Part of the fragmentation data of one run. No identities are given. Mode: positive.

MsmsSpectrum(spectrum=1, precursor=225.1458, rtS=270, ms2=[(95.090,13),(105.072,12),(123.091,16),(127.114,10),(153.073,12),(164.969,10),(165.126,16),(166.092,15),(167.107,12),(167.141,10),(169.124,13),(180.098,12),(183.085,8),(189.165,12),(199.152,14),(206.125,11),(207.130,8),(207.153,12),(208.137,6),(208.166,10),(209.118,14),(209.148,11),(217.074,10),(225.146,100)])

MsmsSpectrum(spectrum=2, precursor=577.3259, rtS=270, ms2=[(95.045,37),(111.115,46),(139.079,37),(168.092,51),(203.125,48),(218.273,37),(223.134,35),(223.164,37),(227.129,39),(251.129,36),(263.120,36),(269.068,35),(275.198,49),(291.110,37),(303.138,37),(319.073,35),(333.171,37),(371.200,56),(405.666,48),(517.271,46),(521.250,38),(539.291,42),(541.287,42),(559.318,50),(563.153,37),(575.311,61),(575.351,50),(577.332,100)])

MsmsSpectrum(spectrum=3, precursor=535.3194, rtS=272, ms2=[(81.033,38),(107.089,55),(125.093,46),(167.077,40),(187.112,45),(199.107,45),(204.098,39),(211.128,39),(227.131,91),(227.170,39),(231.169,39),(263.075,40),(267.154,66),(309.204,62),(317.170,41),(335.151,45),(374.656,44),(375.215,50),(397.188,46),(405.258,39),(415.228,59),(417.217,46),(483.300,39),(492.300,39),(514.341,41),(519.349,41),(533.196,39),(533.304,100)])

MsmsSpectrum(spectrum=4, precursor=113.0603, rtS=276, ms2=[(97.070,12),(113.061,100)])

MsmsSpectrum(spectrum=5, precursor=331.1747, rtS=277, ms2=[(93.055,11),(105.034,12),(113.062,100),(119.051,10),(127.081,10),(133.102,11),(145.077,10),(154.120,14),(157.091,12),(175.149,13),(177.073,13),(179.175,14),(189.095,12),(191.124,11),(195.168,10),(205.118,13),(211.073,11),(215.108,10),(217.163,10),(227.079,11),(230.168,10),(251.165,12),(257.153,10),(270.174,12),(277.221,13),(297.235,10),(311.971,10),(314.233,10)])

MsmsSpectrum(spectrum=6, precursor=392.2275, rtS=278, ms2=[(95.049,8),(113.061,100),(114.066,18),(157.106,7),(163.113,7),(165.131,7),(167.102,8),(171.095,7),(189.114,8),(192.158,10),(194.092,7),(195.137,7),(199.152,7),(202.097,9),(209.138,7),(215.183,7),(230.113,8),(231.093,7),(235.128,8),(241.126,8),(246.143,7),(283.157,7),(305.209,10),(306.177,8),(309.230,7),(311.222,8),(328.188,9),(392.228,45)])

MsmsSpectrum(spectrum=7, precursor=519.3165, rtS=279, ms2=[(144.098,36),(167.110,45),(189.102,34),(197.139,37),(217.144,52),(231.120,37),(245.138,61),(267.115,37),(273.187,34),(281.153,36),(291.196,58),(341.217,44),(353.684,34),(359.196,50),(373.189,35),(373.221,81),(387.214,41),(387.240,56),(416.231,34),(420.243,39),(481.292,35),(485.289,44),(501.306,49),(502.214,41),(503.316,42),(517.265,78),(517.305,100),(519.313,70)])

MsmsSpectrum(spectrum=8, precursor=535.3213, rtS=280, ms2=[(99.049,13),(104.111,17),(115.080,17),(125.097,14),(163.115,16),(184.083,16),(213.108,14),(235.134,15),(259.049,14),(267.206,14),(271.130,13),(277.098,14),(277.190,14),(279.152,14),(298.138,13),(307.114,16),(327.192,13),(335.179,21),(335.216,13),(419.236,31),(420.243,13),(475.233,15),(476.306,13),(484.249,17),(517.314,21),(533.258,31),(533.305,54),(535.320,100)])

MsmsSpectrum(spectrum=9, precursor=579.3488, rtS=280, ms2=[(143.074,23),(162.067,21),(196.181,21),(213.114,26),(227.128,18),(228.118,20),(231.125,22),(247.013,19),(276.150,20),(279.143,19),(293.201,20),(299.147,20),(299.219,19),(335.178,30),(335.213,20),(339.214,23),(347.223,22),(399.194,22),(477.289,21),(562.351,43),(562.393,19),(563.280,20),(570.218,22),(576.324,22),(576.436,20),(577.252,21),(577.327,49),(579.346,100)])

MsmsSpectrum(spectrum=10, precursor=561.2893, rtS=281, ms2=[(127.072,31),(129.091,37),(157.075,58),(161.138,33),(189.119,32),(209.125,33),(213.111,100),(214.114,42),(219.104,32),(227.130,61),(228.123,34),(231.124,46),(241.154,45),(259.130,38),(298.032,32),(319.181,31),(349.245,31),(365.209,53),(369.193,59),(383.207,86),(387.207,95),(419.280,34),(473.278,33),(522.353,32),(525.290,37),(526.259,32),(543.278,54),(559.322,41)])

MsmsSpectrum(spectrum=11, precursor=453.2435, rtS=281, ms2=[(83.053,31),(111.082,21),(123.042,23),(125.097,37),(135.080,22),(139.073,27),(143.104,24),(151.079,23),(163.083,27),(165.093,36),(167.113,25),(173.131,21),(175.115,22),(187.155,32),(190.120,22),(191.105,27),(203.143,24),(229.142,23),(231.051,23),(257.143,22),(264.106,22),(269.065,27),(293.174,24),(295.210,27),(392.223,22),(450.254,32),(451.263,49),(453.242,100)])

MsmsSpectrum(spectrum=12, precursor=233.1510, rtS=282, ms2=[(95.092,12),(101.060,9),(125.106,7),(172.987,9),(188.116,11),(197.120,9),(207.139,6),(217.105,8),(217.160,7),(233.151,100)])

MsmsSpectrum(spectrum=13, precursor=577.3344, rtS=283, ms2=[(95.052,58),(103.076,37),(143.110,41),(161.095,37),(167.116,40),(185.088,39),(201.118,40),(204.081,33),(226.102,45),(227.128,39),(228.135,44),(251.128,33),(275.196,34),(289.120,33),(345.164,36),(412.212,37),(428.729,39),(437.267,34),(465.753,35),(485.268,34),(523.296,36),(541.381,33),(556.290,61),(559.335,73),(574.359,38),(575.247,39),(575.318,100),(577.336,98)])

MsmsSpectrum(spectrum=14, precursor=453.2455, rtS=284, ms2=[(93.034,12),(109.062,10),(121.083,10),(123.043,10),(123.084,10),(124.077,11),(149.074,10),(151.072,9),(163.106,9),(169.109,9),(173.128,9),(209.055,12),(211.079,10),(227.125,24),(239.121,10),(246.225,10),(247.066,12),(272.122,10),(279.122,11),(295.111,11),(308.216,11),(337.251,12),(387.172,10),(415.240,10),(451.226,11),(451.267,35),(451.303,12),(453.246,100)])

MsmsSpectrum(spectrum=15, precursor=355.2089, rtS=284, ms2=[(107.089,22),(121.103,23),(128.113,17),(151.077,24),(165.093,17),(167.107,100),(168.105,18),(175.075,18),(183.099,20),(183.145,22),(187.096,18),(189.090,22),(191.119,18),(206.157,17),(209.064,17),(211.151,19),(215.111,20),(221.113,19),(225.067,22),(229.082,24),(229.136,17),(238.115,23),(254.182,21),(280.130,26),(295.159,27),(311.135,20),(326.114,24),(339.222,29)])

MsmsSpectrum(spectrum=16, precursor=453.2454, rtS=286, ms2=[(97.066,22),(101.058,19),(137.129,19),(143.083,24),(167.069,25),(175.133,21),(209.120,27),(218.197,20),(245.160,21),(248.097,23),(252.174,21),(263.201,20),(269.173,21),(271.170,21),(273.184,25),(305.153,29),(311.243,27),(336.144,22),(351.213,25),(391.206,23),(406.249,20),(409.176,21),(419.207,39),(434.280,23),(437.251,29),(451.267,68),(451.318,29),(453.246,100)])

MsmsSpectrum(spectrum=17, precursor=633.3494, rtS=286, ms2=[(95.088,35),(165.089,50),(173.044,36),(181.086,37),(184.077,43),(189.115,45),(211.107,41),(215.216,35),(227.131,72),(229.109,33),(291.159,53),(397.256,35),(398.223,41),(415.188,41),(415.236,35),(425.211,37),(431.256,36),(453.271,35),(459.264,42),(475.253,52),(517.318,39),(571.332,37),(596.332,55),(601.236,39),(617.377,39),(631.241,41),(631.344,44),(633.353,100)])

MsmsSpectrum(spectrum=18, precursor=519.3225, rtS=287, ms2=[(95.092,18),(100.047,20),(105.070,22),(134.877,17),(139.074,17),(215.143,18),(217.107,17),(231.112,19),(237.126,20),(237.148,16),(245.073,19),(251.184,23),(263.104,20),(277.125,16),(277.214,18),(282.183,16),(287.180,19),(289.208,22),(334.164,39),(358.167,17),(363.218,17),(371.214,18),(372.697,20),(409.200,18),(419.142,17),(501.314,37),(517.312,52),(519.327,100)])

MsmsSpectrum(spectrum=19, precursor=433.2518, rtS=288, ms2=[(96.087,14),(99.045,11),(121.098,15),(129.091,16),(131.074,12),(133.067,11),(135.080,25),(141.087,11),(177.094,12),(180.144,12),(183.107,16),(187.150,12),(197.117,12),(227.130,15),(234.139,11),(237.108,11),(245.070,12),(245.139,19),(246.140,12),(267.193,12),(277.127,13),(295.172,13),(302.148,12),(302.234,14),(398.208,11),(415.229,15),(415.257,19),(433.256,100)])

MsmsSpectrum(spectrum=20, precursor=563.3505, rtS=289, ms2=[(93.070,17),(125.097,27),(180.083,16),(209.058,17),(227.126,15),(267.102,18),(273.183,14),(280.149,17),(291.189,15),(325.110,15),(369.214,14),(371.160,15),(379.207,25),(385.259,17),(387.206,17),(387.237,19),(391.205,14),(405.229,14),(485.271,19),(503.299,15),(505.295,16),(511.265,18),(529.295,15),(543.293,19),(547.305,28),(561.277,14),(561.332,20),(563.358,100)])

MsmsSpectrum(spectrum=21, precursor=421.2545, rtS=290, ms2=[(95.047,13),(113.062,12),(162.991,12),(171.116,12),(178.132,11),(209.115,12),(210.049,13),(215.142,13),(229.156,12),(249.130,20),(250.196,12),(259.094,12),(268.092,13),(269.140,12),(299.195,12),(301.100,13),(302.085,14),(327.153,13),(347.158,15),(357.198,11),(370.129,15),(377.185,11),(387.212,13),(402.260,12),(414.190,15),(419.141,13),(419.237,27),(421.255,100)])

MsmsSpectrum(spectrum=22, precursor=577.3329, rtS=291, ms2=[(111.086,52),(175.099,32),(175.144,25),(190.115,32),(213.078,36),(213.112,57),(227.126,34),(228.103,25),(231.120,37),(245.144,43),(249.129,36),(250.146,30),(277.180,31),(325.221,25),(333.205,27),(335.222,53),(359.177,25),(369.198,28),(383.206,32),(384.212,32),(387.204,27),(401.220,71),(402.211,28),(451.258,26),(461.260,30),(539.361,26),(575.321,72),(577.336,100)])

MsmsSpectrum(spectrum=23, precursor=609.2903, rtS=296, ms2=[(99.083,17),(107.047,17),(118.073,18),(147.123,14),(183.109,15),(194.167,18),(208.123,17),(211.104,17),(214.118,18),(219.145,14),(243.095,16),(251.133,16),(265.110,14),(265.175,14),(353.190,16),(363.177,14),(369.229,19),(390.233,15),(437.215,17),(472.273,16),(479.266,15),(530.288,15),(567.316,16),(577.356,15),(592.327,19),(607.295,21),(607.350,29),(609.288,100)])

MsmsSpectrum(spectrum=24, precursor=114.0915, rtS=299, ms2=[(114.093,100),(114.121,14),(114.146,30)])

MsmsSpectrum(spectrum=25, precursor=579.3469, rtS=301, ms2=[(99.047,27),(123.047,23),(166.120,20),(167.110,23),(177.163,19),(193.125,23),(227.129,41),(247.080,18),(257.158,39),(267.150,26),(269.091,20),(311.225,18),(316.213,19),(346.225,23),(353.193,21),(379.208,29),(380.196,21),(392.238,19),(393.691,20),(404.199,20),(437.245,33),(501.179,19),(506.180,19),(512.314,19),(547.335,20),(559.365,20),(577.332,100),(579.340,50)])

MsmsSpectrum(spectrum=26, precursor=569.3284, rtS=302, ms2=[(111.080,7),(123.047,8),(125.096,8),(167.105,6),(184.071,6),(193.081,6),(211.088,10),(214.145,6),(227.126,6),(229.046,6),(239.137,6),(256.154,7),(267.168,6),(277.142,6),(298.158,7),(381.223,6),(382.218,11),(387.232,9),(389.224,7),(409.218,18),(410.229,9),(534.246,6),(536.328,9),(551.319,8),(553.292,8),(567.258,9),(567.347,10),(569.330,100)])

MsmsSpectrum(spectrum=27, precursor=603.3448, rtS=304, ms2=[(149.106,25),(171.100,25),(182.112,25),(189.113,44),(209.133,27),(212.090,25),(213.117,30),(227.128,100),(228.134,26),(232.169,28),(289.140,29),(358.228,27),(378.251,31),(381.212,26),(386.185,25),(397.230,35),(401.217,62),(401.415,25),(415.233,30),(443.275,26),(533.312,29),(535.294,30),(553.303,41),(571.318,85),(589.328,34),(589.376,27),(601.298,42),(601.355,30)])

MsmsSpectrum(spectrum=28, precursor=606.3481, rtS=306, ms2=[(83.050,55),(107.052,55),(118.047,80),(125.061,64),(141.089,58),(143.086,60),(177.123,56),(177.978,55),(178.135,55),(184.073,58),(189.117,58),(213.109,55),(227.127,100),(234.137,65),(253.142,56),(287.115,80),(322.133,56),(382.261,55),(383.185,56),(467.271,64),(504.341,60),(552.834,69),(553.305,56),(586.339,67),(587.364,87),(603.428,71),(604.302,75),(604.386,64)])

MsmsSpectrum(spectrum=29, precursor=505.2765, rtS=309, ms2=[(99.044,17),(139.039,17),(153.091,18),(183.097,18),(189.105,13),(197.128,13),(212.095,15),(217.145,20),(226.086,14),(227.132,15),(233.105,17),(260.086,14),(282.200,14),(317.171,74),(318.173,22),(319.191,18),(329.170,14),(347.205,16),(405.226,13),(411.221,15),(414.178,13),(417.199,14),(425.732,14),(439.237,14),(451.356,15),(457.320,14),(503.302,22),(505.282,100)])

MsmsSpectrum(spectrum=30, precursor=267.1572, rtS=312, ms2=[(109.101,19),(111.082,14),(113.058,12),(121.063,16),(153.054,14),(160.048,10),(168.106,11),(168.144,11),(172.945,14),(204.044,11),(206.123,18),(220.167,16),(221.117,14),(223.162,21),(230.162,11),(231.112,18),(231.209,24),(249.150,20),(251.216,14),(252.255,8),(259.262,6),(267.156,100)])

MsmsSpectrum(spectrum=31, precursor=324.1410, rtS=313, ms2=[(85.058,10),(95.052,9),(105.073,10),(123.121,13),(125.057,10),(125.097,16),(151.097,10),(155.033,10),(156.040,13),(161.027,13),(179.109,11),(181.071,10),(207.151,10),(222.116,16),(227.163,10),(230.991,11),(235.162,11),(246.075,10),(263.082,10),(265.082,10),(273.184,9),(276.141,10),(277.144,43),(278.151,10),(305.180,18),(312.070,12),(322.166,12),(324.143,100)])

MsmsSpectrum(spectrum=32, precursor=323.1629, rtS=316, ms2=[(125.053,11),(155.034,11),(160.091,11),(161.066,18),(163.113,12),(176.081,32),(176.128,13),(177.096,23),(184.130,12),(185.095,12),(190.099,16),(191.110,11),(202.075,10),(203.106,15),(207.138,12),(210.157,12),(231.172,13),(243.101,17),(245.070,12),(249.108,11),(257.126,14),(259.114,12),(264.048,12),(269.167,12),(278.173,11),(281.151,10),(307.262,10),(323.166,100)])

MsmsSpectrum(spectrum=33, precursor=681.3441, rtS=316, ms2=[(101.058,12),(149.060,12),(149.132,14),(157.099,12),(171.104,14),(184.070,19),(211.095,11),(265.049,12),(292.159,14),(305.137,14),(321.191,13),(335.210,22),(365.135,15),(465.272,12),(482.224,14),(494.246,12),(520.325,12),(594.793,12),(660.408,12),(661.346,12),(678.336,12),(678.394,15),(679.330,19),(679.376,14),(679.406,14),(679.445,31),(679.460,17),(681.344,100)])

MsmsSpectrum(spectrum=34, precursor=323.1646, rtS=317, ms2=[(100.083,7),(107.052,6),(115.059,7),(133.064,10),(133.097,8),(135.971,7),(143.091,7),(151.073,14),(153.076,6),(157.066,6),(161.100,7),(163.072,6),(165.073,6),(171.078,7),(176.085,25),(177.094,11),(185.094,9),(189.093,6),(198.035,6),(203.106,6),(211.003,6),(259.170,7),(264.160,6),(295.165,7),(301.180,6),(305.169,8),(321.200,8),(323.164,100)])

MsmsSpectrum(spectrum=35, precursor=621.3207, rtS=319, ms2=[(113.062,30),(146.108,45),(165.054,25),(171.020,25),(245.150,25),(258.022,23),(263.094,27),(283.168,24),(309.167,31),(331.178,30),(332.088,25),(361.210,23),(365.204,27),(393.209,28),(395.208,30),(395.297,25),(433.219,35),(456.213,23),(461.131,23),(462.233,39),(493.302,26),(514.192,32),(607.359,34),(618.239,28),(619.263,26),(619.378,42),(619.384,85),(621.328,100)])

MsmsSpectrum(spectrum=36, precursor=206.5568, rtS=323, ms2=[(94.064,21),(105.035,100),(106.044,26),(125.101,30),(148.086,20),(150.128,28),(160.987,37),(178.999,11),(183.952,21),(187.142,22),(195.003,16),(197.013,23),(204.061,40)])

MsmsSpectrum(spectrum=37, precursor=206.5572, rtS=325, ms2=[(81.035,8),(104.870,15),(105.034,100),(105.849,6),(106.034,11),(109.062,12),(113.064,13),(145.103,9),(148.120,18),(149.058,14),(149.094,18),(160.988,14),(165.976,17),(167.146,7),(169.124,7),(177.097,15),(177.136,11),(179.002,21),(188.083,10),(189.157,10),(191.107,12),(195.050,28),(197.011,25),(197.041,12),(198.012,13),(199.830,4),(204.055,24),(205.017,8)])

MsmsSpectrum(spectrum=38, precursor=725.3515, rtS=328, ms2=[(97.068,19),(119.088,18),(123.078,17),(137.097,16),(167.118,18),(175.115,28),(179.146,15),(189.111,16),(191.102,19),(202.836,16),(245.145,28),(257.156,15),(264.132,15),(267.112,15),(269.150,15),(291.189,17),(303.177,16),(355.285,17),(387.242,17),(411.232,100),(412.244,46),(518.291,18),(601.352,19),(629.366,24),(677.427,17),(704.818,16),(723.375,17),(723.451,22)])

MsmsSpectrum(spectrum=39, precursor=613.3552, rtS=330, ms2=[(181.121,32),(201.110,29),(209.114,48),(227.127,100),(267.174,39),(276.203,31),(291.087,29),(291.168,31),(325.081,29),(359.671,31),(369.232,54),(370.221,43),(380.681,30),(387.236,62),(423.245,30),(425.256,90),(437.262,37),(453.253,64),(454.246,39),(460.280,41),(549.346,29),(567.396,31),(593.366,31),(595.346,32),(597.360,52),(611.283,58),(611.332,50),(611.357,56)])

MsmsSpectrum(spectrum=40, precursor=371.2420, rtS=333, ms2=[(97.068,6),(97.098,8),(123.081,6),(125.098,9),(127.080,8),(127.110,14),(139.079,6),(147.118,7),(169.049,7),(171.096,6),(179.098,6),(189.113,23),(190.116,6),(195.139,6),(198.148,8),(211.024,6),(225.162,7),(227.133,11),(236.168,7),(241.198,6),(274.806,8),(291.198,7),(307.192,6),(319.267,14),(337.160,7),(369.265,9),(369.311,9),(371.246,100)])

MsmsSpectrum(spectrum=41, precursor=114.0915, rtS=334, ms2=[(97.064,10),(114.093,100)])

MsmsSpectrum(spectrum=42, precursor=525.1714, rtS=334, ms2=[(83.053,12),(99.079,9),(106.051,8),(141.052,8),(143.087,9),(160.076,7),(163.068,8),(181.089,8),(199.082,8),(240.197,8),(245.161,8),(247.173,8),(263.208,9),(267.177,8),(295.169,7),(331.233,11),(360.277,17),(365.097,8),(389.196,8),(417.265,9),(457.112,8),(469.334,10),(487.287,7),(487.345,8),(512.325,7),(523.300,12),(523.316,8),(525.171,100)])

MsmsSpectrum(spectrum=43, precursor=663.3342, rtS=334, ms2=[(163.121,7),(187.082,6),(195.118,6),(201.164,6),(203.112,6),(227.129,13),(249.108,9),(250.110,7),(253.157,6),(289.195,6),(337.112,10),(369.226,6),(397.288,7),(435.274,11),(437.214,13),(461.206,8),(475.230,16),(476.230,11),(563.316,7),(611.333,9),(625.345,9),(643.371,7),(643.405,9),(645.372,6),(646.329,10),(648.399,8),(661.393,14),(663.337,100)])

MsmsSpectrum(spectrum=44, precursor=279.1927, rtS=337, ms2=[(105.070,18),(109.099,14),(140.072,14),(151.150,15),(165.093,12),(180.110,10),(184.073,16),(211.168,11),(219.128,20),(235.107,10),(239.072,19),(245.148,22),(245.192,9),(273.803,5),(279.194,100)])

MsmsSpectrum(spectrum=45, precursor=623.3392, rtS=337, ms2=[(139.112,7),(141.092,7),(167.102,7),(184.076,8),(191.165,8),(211.099,8),(227.129,11),(228.088,7),(233.123,8),(295.170,11),(319.186,7),(366.175,10),(367.277,8),(379.292,10),(393.237,7),(409.269,8),(415.229,15),(435.233,21),(435.353,7),(437.216,13),(468.331,8),(527.381,8),(594.351,8),(606.335,10),(607.257,7),(620.390,9),(621.399,15),(623.341,100)])

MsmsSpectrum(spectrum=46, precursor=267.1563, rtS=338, ms2=[(83.086,9),(99.044,6),(148.084,4),(157.011,5),(181.143,7),(185.139,7),(189.067,8),(203.055,8),(203.140,6),(205.123,6),(210.157,5),(233.154,6),(233.194,6),(239.201,4),(245.117,3),(248.160,9),(249.146,6),(249.182,7),(251.199,6),(265.156,3),(265.189,5),(267.157,100)])

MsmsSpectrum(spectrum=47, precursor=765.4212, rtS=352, ms2=[(141.092,63),(163.072,69),(183.080,65),(208.068,57),(211.143,61),(217.116,61),(225.105,61),(227.126,61),(349.195,71),(367.208,82),(384.159,71),(394.668,61),(397.176,59),(425.177,69),(437.210,94),(444.276,65),(463.233,69),(465.262,61),(495.338,65),(501.269,63),(521.283,69),(523.247,63),(597.320,84),(610.386,61),(629.296,63),(729.434,65),(763.417,100),(763.461,100)])

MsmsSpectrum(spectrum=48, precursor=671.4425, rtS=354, ms2=[(93.068,23),(107.093,21),(137.130,21),(165.085,20),(171.080,20),(175.144,20),(187.114,27),(201.090,31),(203.120,20),(225.042,22),(249.108,20),(251.095,20),(292.168,22),(325.258,20),(409.317,21),(438.185,20),(440.326,31),(467.312,21),(481.277,31),(537.276,20),(619.309,22),(627.374,25),(652.394,26),(668.399,31),(669.364,36),(669.406,23),(669.481,21),(671.446,100)])

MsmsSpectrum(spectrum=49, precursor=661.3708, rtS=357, ms2=[(95.087,16),(105.066,19),(122.981,15),(150.143,16),(164.079,15),(171.114,15),(175.107,18),(184.068,15),(210.160,16),(213.048,17),(242.164,16),(243.234,21),(251.203,16),(265.165,16),(282.240,19),(312.161,17),(319.193,20),(365.136,100),(366.144,26),(415.237,22),(419.289,15),(435.282,17),(441.724,17),(471.335,19),(509.103,18),(623.430,26),(638.346,16),(641.447,20)])

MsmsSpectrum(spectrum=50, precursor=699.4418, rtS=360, ms2=[(99.073,8),(147.056,8),(156.112,7),(167.095,9),(197.081,8),(203.106,11),(213.129,7),(235.156,12),(237.105,7),(262.220,7),(263.201,8),(267.099,8),(333.197,7),(337.156,7),(351.217,12),(353.164,7),(405.258,8),(441.372,8),(481.326,7),(493.318,12),(497.273,10),(511.355,14),(645.445,7),(665.292,7),(680.401,12),(696.417,8),(697.403,10),(699.447,100)])

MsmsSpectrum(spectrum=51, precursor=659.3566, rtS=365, ms2=[(111.082,9),(137.090,10),(150.097,12),(156.074,10),(171.083,9),(171.109,10),(186.135,9),(197.117,12),(209.091,11),(235.095,9),(241.121,9),(264.126,11),(269.156,11),(272.105,13),(315.205,14),(317.212,23),(318.216,10),(324.243,10),(365.136,100),(366.140,31),(437.344,10),(444.256,9),(452.334,10),(453.333,12),(467.342,9),(470.342,14),(518.224,11),(657.428,10)])

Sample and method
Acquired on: maXis
Method: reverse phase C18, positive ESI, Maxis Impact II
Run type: blank
Study: Lululemon clothes study
Tags: clothes, beauty
